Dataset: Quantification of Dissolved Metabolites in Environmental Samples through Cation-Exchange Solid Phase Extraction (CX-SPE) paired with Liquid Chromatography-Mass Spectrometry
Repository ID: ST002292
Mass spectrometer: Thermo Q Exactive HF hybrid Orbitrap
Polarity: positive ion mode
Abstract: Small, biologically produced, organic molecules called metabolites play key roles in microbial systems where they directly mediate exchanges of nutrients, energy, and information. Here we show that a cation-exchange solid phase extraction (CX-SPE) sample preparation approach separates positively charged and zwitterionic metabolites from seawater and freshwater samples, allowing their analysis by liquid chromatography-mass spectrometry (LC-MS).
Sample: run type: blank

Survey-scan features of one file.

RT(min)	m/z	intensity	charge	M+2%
2.17	340.259	3.3e4	-	-
2.18	146.118	5.1e4	-	-
2.18	191.045	2.6e4	-	-
2.20	181.076	1.3e5	-	-
2.20	155.118	8.1e4	-	-
2.20	133.076	4.8e4	-	-
2.20	180.065	3.5e4	-	-
2.20	211.115	3.0e4	-	-
2.20	178.058	2.6e4	-	-
2.20	345.181	2.1e4	-	-
2.21	161.079	8.2e4	-	-
2.21	178.086	7.1e4	-	-
2.21	225.160	5.9e4	-	-
2.23	358.207	7.8e4	-	-
2.23	285.228	5.5e4	-	-
2.23	151.033	4.4e4	-	-
2.25	199.050	1.3e5	-	-
2.25	155.107	1.2e5	-	-
2.25	187.144	1.1e5	-	-
2.25	230.139	1.0e5	-	-
2.25	242.045	1.0e5	-	-
2.25	161.071	1.0e5	-	-
2.25	195.113	9.4e4	-	-
2.25	208.097	9.1e4	-	-
2.25	170.060	8.7e4	-	-
2.25	260.186	8.6e4	-	-
2.25	181.097	8.4e4	-	-
2.25	223.087	7.7e4	-	-
2.25	238.144	7.4e4	-	-
2.25	202.086	7.3e4	-	-
2.25	215.045	7.1e4	-	-
2.25	187.087	6.4e4	-	-
2.25	182.118	6.4e4	-	-
2.25	220.097	5.9e4	-	-
2.25	238.108	5.8e4	-	-
2.25	315.157	5.5e4	-	-
2.25	242.175	5.4e4	-	-
2.25	214.144	5.3e4	-	-
2.25	232.097	5.2e4	-	-
2.25	163.087	5.1e4	-	-
2.25	135.055	5.1e4	-	-
2.25	120.081	4.8e4	-	-
2.25	184.097	4.8e4	-	-
2.25	185.129	4.2e4	-	-
2.25	278.139	4.1e4	-	-
2.25	235.108	4.0e4	-	-
2.25	250.144	3.8e4	-	-
2.25	266.139	3.6e4	-	-
2.25	108.081	3.3e4	-	-
2.25	219.076	3.3e4	-	-
2.25	162.103	3.2e4	-	-
2.25	175.087	3.2e4	-	-
2.25	207.113	3.0e4	-	-
2.25	224.082	3.0e4	-	-
2.25	223.144	2.8e4	-	-
2.26	163.098	1.3e5	-	-
2.26	142.086	1.2e5	-	-
2.26	172.097	1.2e5	-	-
2.26	210.113	1.2e5	-	-
2.26	190.086	1.2e5	-	-
2.26	190.061	1.1e5	-	-
2.26	224.128	1.0e5	-	-
2.26	186.113	1.0e5	-	-
2.26	164.071	1.0e5	-	-
2.26	225.066	9.7e4	-	-
2.26	154.097	9.6e4	-	-
2.26	217.107	9.4e4	-	-
2.26	196.097	9.2e4	-	-
2.26	202.144	8.5e4	-	-
2.26	216.066	8.4e4	-	-
2.26	141.102	7.9e4	-	-
2.26	176.071	7.7e4	-	-
2.26	191.070	7.6e4	-	-
2.26	182.081	7.5e4	-	-
2.26	170.071	7.3e4	-	-
2.26	106.066	7.1e4	-	-
2.26	123.055	7.1e4	-	-
2.26	134.071	6.9e4	-	-
2.26	198.112	6.9e4	-	-
2.26	253.155	6.8e4	-	-
2.26	216.123	6.7e4	-	-
2.26	115.076	6.3e4	-	-
2.26	246.112	6.2e4	-	-
2.26	222.113	6.2e4	-	-
2.26	209.129	5.9e4	-	-
2.26	240.123	5.9e4	-	-
2.26	183.113	5.8e4	-	-
2.26	169.097	5.7e4	-	-
2.26	218.081	5.7e4	-	-
2.26	236.128	5.3e4	-	-
2.26	190.108	5.2e4	-	-
2.26	145.097	5.0e4	-	-
2.26	281.150	5.0e4	-	-
2.26	252.123	4.9e4	-	-
2.26	226.108	4.7e4	-	-
2.26	153.102	4.7e4	-	-
2.26	237.123	4.6e4	-	-
2.26	203.081	4.6e4	-	-
2.26	266.081	4.5e4	-	-
2.26	178.050	4.5e4	-	-
